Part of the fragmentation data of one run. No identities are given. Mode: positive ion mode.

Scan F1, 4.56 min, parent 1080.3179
136.072 : 46
159.088 : 63
231.167 : 43
233.123 : 45
261.118 : 53
292.122 : 65
315.139 : 53
357.147 : 36
420.180 : 42
635.338 : 45
643.850 : 39
699.364 : 100
699.867 : 66
772.898 : 67
773.401 : 48
829.439 : 65
829.942 : 61
928.506 : 45

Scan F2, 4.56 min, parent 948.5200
136.073 : 54
169.131 : 22
181.094 : 25
197.125 : 34
211.141 : 26
231.166 : 39
279.128 : 50
292.124 : 100
307.123 : 62
435.180 : 41
436.167 : 37
441.300 : 33
615.860 : 29
730.939 : 28
731.441 : 27
745.365 : 21
833.443 : 21
948.522 : 74

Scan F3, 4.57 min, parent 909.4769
136.073 : 7
197.124 : 7
217.130 : 11
235.139 : 11
245.109 : 100
246.112 : 13
263.135 : 7
296.191 : 8
308.190 : 7
340.154 : 8
342.175 : 14
409.234 : 7
455.256 : 17
583.312 : 38
584.315 : 11
638.336 : 13
827.411 : 18
828.414 : 8

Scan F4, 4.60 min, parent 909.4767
136.073 : 11
197.124 : 7
217.129 : 11
235.139 : 11
245.109 : 100
246.112 : 12
263.134 : 9
296.191 : 10
340.153 : 8
342.174 : 16
409.237 : 7
455.256 : 15
472.283 : 7
583.312 : 37
584.316 : 12
638.336 : 11
827.412 : 17
828.415 : 7

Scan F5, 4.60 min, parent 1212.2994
245.108 : 100
246.112 : 11
342.174 : 7
355.155 : 6
373.165 : 6
455.257 : 13
472.283 : 6
555.318 : 5
583.312 : 48
584.315 : 14
638.338 : 6
827.413 : 24
828.416 : 10
887.949 : 6
888.452 : 6
1032.588 : 9
1033.591 : 5

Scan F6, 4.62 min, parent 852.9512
130.048 : 36
136.073 : 29
147.073 : 67
197.124 : 19
217.129 : 30
235.140 : 34
245.123 : 32
260.155 : 39
263.133 : 27
296.191 : 23
308.191 : 19
340.155 : 27
342.174 : 54
453.237 : 21
455.257 : 32
601.322 : 100
602.325 : 37
638.337 : 22

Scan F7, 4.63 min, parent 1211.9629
245.108 : 92
246.111 : 11
259.124 : 100
260.126 : 12
342.175 : 13
455.256 : 22
472.283 : 11
555.320 : 8
583.312 : 79
584.315 : 26
638.338 : 10
682.380 : 7
827.413 : 17
828.415 : 8
841.429 : 10
887.947 : 9
888.453 : 9
1032.586 : 14

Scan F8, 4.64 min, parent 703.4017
70.065 : 19
86.095 : 69
136.073 : 100
169.130 : 29
181.093 : 35
183.145 : 25
197.124 : 20
199.176 : 82
211.140 : 19
227.170 : 85
231.166 : 80
258.103 : 34
292.123 : 77
390.231 : 24
421.163 : 46
518.286 : 23
647.326 : 56
648.329 : 19

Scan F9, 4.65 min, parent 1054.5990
136.073 : 21
199.176 : 16
227.171 : 31
258.103 : 15
292.123 : 32
390.231 : 16
421.163 : 32
441.298 : 28
518.287 : 22
534.245 : 16
619.332 : 12
647.326 : 59
648.330 : 21
843.444 : 11
939.018 : 14
939.519 : 13
956.525 : 14
1054.599 : 100

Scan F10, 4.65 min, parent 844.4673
183.145 : 34
187.140 : 96
188.143 : 11
211.140 : 39
212.143 : 6
215.134 : 46
217.077 : 6
245.181 : 12
316.180 : 9
342.232 : 100
343.235 : 21
431.205 : 17
530.270 : 7
552.365 : 9
607.307 : 8
778.920 : 6
779.422 : 6
844.468 : 19

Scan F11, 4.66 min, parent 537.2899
84.042 : 6
86.095 : 29
120.077 : 6
136.073 : 100
137.076 : 6
169.129 : 16
181.094 : 27
199.177 : 33
217.127 : 7
227.169 : 25
241.076 : 7
249.153 : 8
258.103 : 8
292.122 : 19
390.230 : 6
457.721 : 8
507.252 : 6
514.259 : 7

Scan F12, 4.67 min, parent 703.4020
70.065 : 20
86.095 : 68
136.073 : 100
169.130 : 26
181.094 : 35
183.146 : 32
197.125 : 19
199.176 : 79
211.140 : 25
227.171 : 88
231.166 : 75
258.103 : 30
292.123 : 85
390.229 : 30
405.206 : 18
421.162 : 48
518.286 : 19
647.326 : 44

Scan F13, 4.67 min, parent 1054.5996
136.073 : 30
199.176 : 24
211.140 : 15
227.170 : 40
258.104 : 21
292.123 : 44
390.230 : 21
421.164 : 40
441.298 : 37
518.286 : 29
534.245 : 21
619.332 : 17
647.327 : 73
648.330 : 25
939.019 : 13
939.521 : 15
956.524 : 16
1054.599 : 100

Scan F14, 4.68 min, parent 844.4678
70.064 : 10
183.145 : 41
187.140 : 100
211.140 : 46
215.135 : 55
217.076 : 8
245.184 : 10
316.178 : 10
342.233 : 85
343.236 : 20
431.204 : 17
453.237 : 14
457.258 : 8
552.366 : 10
583.315 : 13
607.304 : 11
809.349 : 9
844.466 : 12

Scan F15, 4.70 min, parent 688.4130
70.064 : 11
129.100 : 9
146.113 : 8
169.130 : 100
170.133 : 11
183.146 : 21
197.124 : 54
198.126 : 8
211.141 : 17
310.208 : 11
356.249 : 15
510.794 : 12
511.295 : 10
559.319 : 11
559.820 : 10
615.861 : 9
616.359 : 8
688.412 : 22

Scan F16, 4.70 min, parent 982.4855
120.078 : 8
195.108 : 5
226.114 : 9
278.145 : 4
296.155 : 6
323.166 : 12
331.155 : 20
332.158 : 4
395.221 : 8
428.206 : 100
429.208 : 22
430.210 : 4
442.221 : 11
526.259 : 8
575.272 : 5
673.323 : 6
809.362 : 4
922.444 : 6

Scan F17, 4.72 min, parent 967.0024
136.073 : 25
197.125 : 27
199.103 : 25
217.129 : 25
227.098 : 74
235.139 : 35
245.123 : 29
249.122 : 29
259.123 : 26
296.191 : 33
326.165 : 36
340.155 : 25
342.175 : 31
455.256 : 40
475.212 : 85
583.312 : 100
584.316 : 36
638.337 : 39

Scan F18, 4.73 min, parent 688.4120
70.064 : 9
86.097 : 8
129.101 : 8
136.073 : 8
146.114 : 16
169.130 : 100
170.133 : 8
183.146 : 20
197.124 : 69
198.128 : 9
211.140 : 13
310.204 : 9
356.248 : 18
510.792 : 21
511.293 : 7
559.323 : 13
559.828 : 9
688.415 : 25

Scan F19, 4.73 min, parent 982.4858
120.078 : 13
195.109 : 7
226.114 : 12
235.139 : 6
278.144 : 6
296.154 : 7
323.165 : 15
331.155 : 24
345.170 : 8
395.219 : 11
428.206 : 100
429.209 : 22
442.220 : 32
443.223 : 9
526.256 : 10
575.270 : 6
673.321 : 7
922.441 : 7

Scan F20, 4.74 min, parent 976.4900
136.073 : 72
217.129 : 76
226.115 : 28
235.140 : 100
245.124 : 47
263.133 : 53
331.153 : 24
340.155 : 53
360.184 : 23
428.206 : 71
475.212 : 39
700.345 : 29
709.688 : 34
710.022 : 33
710.354 : 30
756.888 : 24
910.705 : 22
910.955 : 23

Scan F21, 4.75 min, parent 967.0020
136.072 : 23
197.124 : 23
199.104 : 22
217.129 : 26
227.098 : 72
235.140 : 33
245.123 : 26
249.122 : 27
263.134 : 30
296.191 : 26
326.164 : 43
342.174 : 36
455.255 : 41
475.213 : 79
583.312 : 100
584.315 : 34
638.339 : 41
888.452 : 23

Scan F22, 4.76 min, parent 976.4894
136.072 : 87
217.129 : 82
226.114 : 37
235.139 : 100
245.123 : 59
263.133 : 62
331.154 : 32
340.155 : 58
428.205 : 86
453.237 : 28
475.214 : 42
700.345 : 29
700.846 : 24
709.688 : 40
710.022 : 35
756.887 : 27
757.387 : 26
910.954 : 27

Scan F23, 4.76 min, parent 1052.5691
136.074 : 18
183.143 : 19
211.141 : 30
216.093 : 43
263.133 : 35
285.113 : 31
303.124 : 47
342.232 : 100
343.237 : 22
360.184 : 93
361.188 : 33
398.196 : 31
416.206 : 19
499.242 : 17
517.249 : 25
612.314 : 15
707.380 : 16
1052.566 : 56

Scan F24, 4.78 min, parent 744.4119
70.064 : 16
86.095 : 19
110.069 : 20
146.115 : 54
183.145 : 90
189.083 : 18
211.140 : 89
217.078 : 50
251.145 : 16
259.195 : 37
316.142 : 16
356.248 : 100
357.249 : 19
461.727 : 15
510.249 : 17
566.792 : 19
615.317 : 36
615.819 : 26

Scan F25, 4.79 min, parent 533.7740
120.079 : 100
121.079 : 10
141.100 : 9
169.093 : 11
180.098 : 55
181.100 : 10
199.103 : 21
217.129 : 33
219.145 : 31
227.098 : 45
245.122 : 25
247.139 : 22
316.160 : 9
326.164 : 13
362.225 : 13
447.233 : 12
465.242 : 22
471.211 : 9

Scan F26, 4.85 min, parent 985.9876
120.079 : 20
195.108 : 11
212.133 : 10
226.114 : 16
278.143 : 9
296.154 : 11
323.166 : 22
331.154 : 13
345.171 : 21
395.223 : 21
428.204 : 49
429.209 : 13
442.221 : 100
443.223 : 28
487.279 : 8
526.260 : 10
809.365 : 10
922.439 : 9

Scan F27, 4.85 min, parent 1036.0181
120.079 : 11
187.140 : 14
195.109 : 6
215.133 : 7
226.115 : 11
296.154 : 6
323.165 : 17
331.154 : 22
344.174 : 5
345.170 : 5
367.227 : 5
395.221 : 9
428.205 : 100
429.206 : 23
442.223 : 20
526.257 : 8
575.270 : 6
673.324 : 5

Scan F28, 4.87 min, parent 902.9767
86.095 : 13
162.073 : 13
197.124 : 14
201.118 : 15
217.131 : 13
226.114 : 14
245.123 : 19
259.123 : 100
260.126 : 12
340.156 : 26
342.173 : 19
365.210 : 15
453.237 : 15
455.256 : 22
583.310 : 41
584.317 : 13
638.340 : 13
841.430 : 19

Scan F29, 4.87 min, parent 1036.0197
120.079 : 17
187.140 : 16
212.135 : 6
215.135 : 7
226.114 : 13
296.155 : 9
323.166 : 19
331.154 : 18
345.171 : 8
395.222 : 12
428.205 : 100
429.208 : 21
442.222 : 36
443.223 : 8
526.256 : 13
575.273 : 6
640.352 : 10
673.325 : 9

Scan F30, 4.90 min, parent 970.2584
136.073 : 32
169.130 : 29
183.145 : 40
197.125 : 35
211.140 : 34
217.130 : 46
227.098 : 59
235.139 : 32
245.124 : 35
263.133 : 44
326.165 : 66
340.155 : 42
342.231 : 100
453.235 : 26
455.257 : 30
489.229 : 28
583.312 : 60
638.339 : 26

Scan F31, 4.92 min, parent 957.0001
217.129 : 23
226.114 : 28
227.098 : 64
245.123 : 26
249.121 : 28
259.124 : 25
326.165 : 40
340.156 : 72
342.175 : 29
365.211 : 28
453.237 : 31
455.256 : 35
475.213 : 81
583.313 : 100
584.315 : 34
609.327 : 24
638.336 : 40
933.520 : 26

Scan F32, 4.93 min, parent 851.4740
86.097 : 7
146.114 : 18
183.145 : 42
187.140 : 100
188.145 : 10
211.139 : 49
215.135 : 39
217.078 : 10
259.197 : 13
316.179 : 11
356.247 : 82
357.252 : 20
431.207 : 15
566.381 : 9
722.385 : 9
778.924 : 13
779.428 : 11
851.474 : 9

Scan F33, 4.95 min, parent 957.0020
199.105 : 24
226.115 : 29
227.098 : 74
245.124 : 21
249.121 : 26
296.191 : 20
326.165 : 42
340.156 : 60
342.176 : 27
365.211 : 20
453.236 : 34
455.256 : 25
475.214 : 84
583.311 : 100
584.315 : 27
638.340 : 40
809.405 : 20
933.519 : 27

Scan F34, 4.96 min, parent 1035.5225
120.078 : 38
212.135 : 17
226.114 : 17
278.144 : 15
295.134 : 16
323.165 : 53
392.186 : 57
393.186 : 17
395.220 : 25
410.196 : 31
428.206 : 47
442.222 : 38
491.251 : 38
526.261 : 25
543.301 : 15
640.353 : 100
641.357 : 30
673.323 : 16

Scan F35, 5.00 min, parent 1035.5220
120.078 : 26
212.135 : 14
226.114 : 20
296.154 : 14
323.165 : 49
392.185 : 78
393.189 : 18
395.220 : 23
410.196 : 39
428.204 : 21
442.220 : 23
491.251 : 34
509.264 : 14
526.260 : 23
543.301 : 14
640.355 : 100
641.356 : 38
673.324 : 19

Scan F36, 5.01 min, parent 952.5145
199.103 : 27
226.115 : 27
227.099 : 67
245.121 : 21
326.165 : 37
340.154 : 64
360.185 : 20
365.212 : 33
453.235 : 28
455.255 : 36
457.258 : 83
472.282 : 21
583.311 : 100
584.318 : 26
609.329 : 20
638.336 : 52
809.411 : 23
933.525 : 24

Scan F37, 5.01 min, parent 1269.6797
227.099 : 34
308.191 : 9
326.165 : 32
340.155 : 13
409.236 : 10
455.255 : 17
457.256 : 100
458.260 : 22
583.312 : 68
584.315 : 18
585.314 : 13
638.338 : 31
867.947 : 10
871.455 : 10
1032.590 : 22
1033.590 : 12
1039.561 : 36
1040.563 : 17

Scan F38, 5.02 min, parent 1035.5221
120.079 : 25
187.105 : 15
212.134 : 15
226.115 : 19
296.154 : 16
323.165 : 52
392.185 : 73
395.221 : 19
410.196 : 48
428.206 : 20
442.224 : 17
491.252 : 32
526.260 : 24
543.302 : 14
640.354 : 100
641.358 : 34
673.321 : 18
922.445 : 14

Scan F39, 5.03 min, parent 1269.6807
199.104 : 9
227.098 : 33
296.190 : 11
326.164 : 32
340.156 : 13
342.174 : 12
409.236 : 11
455.254 : 13
457.257 : 100
458.258 : 15
583.311 : 64
584.316 : 15
585.311 : 14
638.340 : 28
1032.584 : 21
1033.592 : 16
1039.563 : 31
1040.571 : 13

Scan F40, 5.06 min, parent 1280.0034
227.098 : 37
263.136 : 22
326.164 : 41
340.155 : 14
409.237 : 14
455.257 : 20
489.228 : 100
490.230 : 26
537.295 : 11
583.312 : 76
584.314 : 27
638.338 : 31
639.339 : 12
871.452 : 17
1032.587 : 23
1033.594 : 16
1071.536 : 32
1072.537 : 21

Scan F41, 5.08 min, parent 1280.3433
227.098 : 46
263.136 : 24
308.191 : 12
326.165 : 41
340.154 : 16
409.236 : 16
455.259 : 21
489.228 : 100
490.232 : 23
583.313 : 80
584.314 : 26
638.339 : 39
639.340 : 12
871.453 : 12
1032.585 : 27
1033.595 : 15
1071.534 : 34
1072.538 : 21

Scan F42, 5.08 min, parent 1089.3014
120.078 : 26
187.140 : 28
212.136 : 28
216.093 : 25
226.114 : 25
323.165 : 60
392.185 : 74
395.222 : 45
410.196 : 54
428.206 : 93
429.206 : 37
442.222 : 56
491.254 : 41
509.262 : 23
526.265 : 25
527.271 : 24
640.353 : 100
641.357 : 41

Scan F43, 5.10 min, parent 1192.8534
105.064 : 14
181.058 : 12
199.067 : 11
216.093 : 66
285.114 : 30
303.124 : 32
323.166 : 16
326.165 : 18
392.186 : 20
395.221 : 11
398.195 : 22
410.196 : 26
491.252 : 15
509.262 : 14
517.252 : 13
640.353 : 100
641.358 : 31
787.421 : 11

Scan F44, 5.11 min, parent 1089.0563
120.077 : 47
187.139 : 30
212.134 : 24
226.114 : 25
296.153 : 33
323.167 : 77
367.225 : 22
392.185 : 85
395.221 : 40
410.193 : 55
428.206 : 83
442.224 : 46
491.252 : 51
526.260 : 32
527.268 : 30
640.355 : 100
641.352 : 46
673.320 : 33

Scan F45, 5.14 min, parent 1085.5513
120.078 : 40
187.140 : 25
215.135 : 22
295.138 : 24
295.172 : 21
323.166 : 65
392.187 : 86
395.222 : 35
410.195 : 44
428.206 : 59
442.222 : 40
487.283 : 22
491.252 : 62
509.258 : 22
526.263 : 34
640.354 : 100
641.355 : 31
673.327 : 28

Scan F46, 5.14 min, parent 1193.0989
105.063 : 16
169.130 : 11
216.094 : 58
226.115 : 10
285.114 : 20
303.126 : 27
323.164 : 19
326.166 : 18
392.187 : 16
395.222 : 13
398.194 : 11
410.201 : 15
491.254 : 15
517.254 : 11
526.257 : 15
612.325 : 10
640.356 : 100
641.356 : 27

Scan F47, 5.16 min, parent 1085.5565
120.079 : 30
187.140 : 21
219.129 : 19
226.115 : 24
323.166 : 59
392.186 : 71
395.222 : 38
410.196 : 47
428.207 : 48
442.222 : 28
487.283 : 100
488.288 : 23
491.252 : 52
509.259 : 21
526.258 : 40
640.354 : 85
641.359 : 28
840.466 : 23

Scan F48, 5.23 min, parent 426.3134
145.098 : 6
147.115 : 6
159.114 : 4
199.145 : 4
213.160 : 10
227.176 : 5
245.150 : 7
337.247 : 5
355.256 : 100
356.260 : 27
373.266 : 7
411.215 : 7

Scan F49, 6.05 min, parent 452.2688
155.007 : 5
280.260 : 15
281.261 : 6
311.252 : 100
312.257 : 22

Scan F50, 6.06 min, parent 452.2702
173.018 : 9
280.260 : 17
281.259 : 5
311.253 : 100
312.258 : 20
313.261 : 4

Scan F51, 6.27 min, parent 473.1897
93.068 : 5
95.086 : 5
135.114 : 5
154.938 : 4
161.129 : 8
210.963 : 4
228.979 : 7
299.251 : 20
306.278 : 19
319.260 : 6
337.271 : 100
387.147 : 11
405.157 : 27
406.163 : 11
423.166 : 32
473.190 : 16

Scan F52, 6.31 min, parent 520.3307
104.105 : 21
124.997 : 7
184.070 : 100
337.269 : 5
520.333 : 15

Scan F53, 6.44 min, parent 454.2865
282.275 : 16
283.277 : 4
313.269 : 100
314.273 : 23

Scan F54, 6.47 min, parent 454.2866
282.276 : 21
283.278 : 4
313.269 : 100
314.272 : 22

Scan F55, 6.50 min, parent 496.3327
86.096 : 4
104.106 : 19
124.997 : 6
184.071 : 100
185.074 : 5
313.269 : 5
478.319 : 6
496.333 : 13

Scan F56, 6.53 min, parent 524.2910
98.982 : 14
121.098 : 4
155.008 : 13
173.017 : 11
184.073 : 4
247.243 : 4
265.246 : 5
339.285 : 100
340.286 : 18
352.281 : 8

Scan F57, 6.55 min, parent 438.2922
266.281 : 100
267.284 : 22
284.290 : 22
285.296 : 7
364.254 : 5
420.283 : 4
438.293 : 7

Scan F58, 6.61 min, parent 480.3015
308.290 : 17
339.285 : 100
340.288 : 28

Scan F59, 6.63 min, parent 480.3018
155.008 : 4
308.290 : 19
309.294 : 5
339.284 : 100
340.289 : 29

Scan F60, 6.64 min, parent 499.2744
120.964 : 13
195.000 : 8
267.155 : 5
308.936 : 7
339.213 : 8
339.286 : 45
379.281 : 14
419.179 : 6
441.232 : 17
457.186 : 7
459.242 : 100
460.244 : 23
467.291 : 9
475.204 : 46
476.212 : 13

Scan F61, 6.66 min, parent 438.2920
155.008 : 8
266.281 : 100
267.285 : 22
284.292 : 22
285.295 : 5
364.253 : 4
420.279 : 4
438.293 : 12

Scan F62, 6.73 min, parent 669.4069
515.151 : 1
669.409 : 100

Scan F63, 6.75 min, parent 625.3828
477.981 : 4
539.998 : 11
558.007 : 4
622.020 : 100
623.023 : 24
625.384 : 4

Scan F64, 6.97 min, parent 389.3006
95.084 : 23
107.085 : 26
109.099 : 24
119.083 : 23
121.099 : 29
133.098 : 35
135.115 : 56
147.114 : 41
149.130 : 41
159.115 : 25
161.131 : 27
175.146 : 20
189.161 : 23
215.176 : 52
261.184 : 28
321.255 : 30
371.289 : 100
372.296 : 22

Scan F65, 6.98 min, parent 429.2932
149.095 : 11
371.286 : 5
429.293 : 100

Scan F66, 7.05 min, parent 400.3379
85.028 : 27
115.963 : 5
144.099 : 11
283.260 : 100
284.262 : 10
339.215 : 6
341.266 : 10
357.225 : 6
400.337 : 43

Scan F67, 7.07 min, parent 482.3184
155.008 : 8
173.019 : 5
310.306 : 17
341.300 : 100
342.303 : 28

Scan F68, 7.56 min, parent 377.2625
95.085 : 12
112.027 : 9
121.031 : 5
131.001 : 40
133.097 : 5
134.995 : 4
149.011 : 41
153.002 : 4
167.021 : 17
223.048 : 10
319.189 : 19
320.195 : 11
337.201 : 86
338.205 : 41
339.210 : 6
355.211 : 11
356.218 : 4
377.262 : 100

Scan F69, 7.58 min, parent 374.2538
81.070 : 9
95.084 : 9
109.101 : 5
112.027 : 15
123.117 : 4
131.000 : 40
133.098 : 5
149.010 : 44
167.021 : 22
197.118 : 8
206.122 : 12
223.047 : 10
263.236 : 11
319.190 : 27
320.200 : 5
337.200 : 100
338.203 : 22
355.213 : 11

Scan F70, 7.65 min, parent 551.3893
123.116 : 5
130.999 : 16
149.010 : 26
167.021 : 13
197.117 : 29
206.122 : 40
243.140 : 19
263.234 : 10
319.191 : 16
320.194 : 5
337.201 : 73
337.271 : 8
338.203 : 11
355.211 : 10
374.254 : 100
374.756 : 55
375.256 : 15
393.229 : 7

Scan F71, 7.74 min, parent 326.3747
186.220 : 22
187.227 : 4
303.184 : 4
326.375 : 100

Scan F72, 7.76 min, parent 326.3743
186.219 : 27
326.374 : 100

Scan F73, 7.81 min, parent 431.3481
95.086 : 5
151.074 : 34
311.292 : 100
312.298 : 22
337.202 : 10

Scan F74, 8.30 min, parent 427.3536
149.094 : 18
151.077 : 6
161.089 : 6
165.090 : 100
166.092 : 12
177.087 : 10
189.124 : 6
191.106 : 13
203.107 : 5
205.120 : 13
345.234 : 9

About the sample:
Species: Mus musculus
Acquired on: impact
Study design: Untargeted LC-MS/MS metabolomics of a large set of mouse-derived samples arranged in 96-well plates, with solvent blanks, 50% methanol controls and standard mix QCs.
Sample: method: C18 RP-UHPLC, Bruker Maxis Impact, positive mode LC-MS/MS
